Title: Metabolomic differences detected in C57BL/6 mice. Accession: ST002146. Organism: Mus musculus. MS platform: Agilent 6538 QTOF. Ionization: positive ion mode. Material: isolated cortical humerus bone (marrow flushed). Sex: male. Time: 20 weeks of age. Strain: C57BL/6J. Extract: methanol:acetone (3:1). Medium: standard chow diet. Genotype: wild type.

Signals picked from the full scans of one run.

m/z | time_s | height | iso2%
944.715 | 271 | 1.6e3 | -
981.730 | 271 | 1.6e3 | -
829.784 | 271 | 1.6e3 | -
259.893 | 271 | 1.5e3 | -
674.757 | 271 | 1.5e3 | -
954.740 | 271 | 1.4e3 | -
881.799 | 271 | 1.4e3 | -
1096.663 | 271 | 1.4e3 | -
810.730 | 271 | 1.4e3 | -
962.683 | 271 | 1.3e3 | -
226.948 | 273 | 6.7e3 | -
248.866 | 273 | 5.7e3 | -
106.948 | 273 | 5.5e3 | -
353.877 | 273 | 4.2e3 | -
276.869 | 273 | 3.0e3 | -
452.824 | 273 | 2.7e3 | -
588.799 | 273 | 2.6e3 | -
666.813 | 273 | 2.6e3 | -
572.824 | 273 | 2.5e3 | -
504.843 | 273 | 2.4e3 | -
520.815 | 273 | 2.4e3 | -
777.770 | 273 | 2.4e3 | -
436.856 | 273 | 2.3e3 | -
860.747 | 273 | 2.1e3 | -
468.800 | 273 | 2.1e3 | -
902.732 | 273 | 2.1e3 | -
918.704 | 273 | 2.0e3 | -
133.956 | 273 | 1.9e3 | -
683.785 | 273 | 1.8e3 | -
734.802 | 273 | 1.8e3 | -
615.794 | 273 | 1.7e3 | -
920.702 | 273 | 1.6e3 | -
699.369 | 273 | 1.6e3 | -
965.759 | 273 | 1.6e3 | -
1038.700 | 273 | 1.5e3 | -
946.699 | 273 | 1.5e3 | -
1081.674 | 273 | 1.5e3 | -
161.101 | 273 | 1.4e3 | -
190.908 | 274 | 7.3e3 | -
462.855 | 274 | 6.0e3 | -
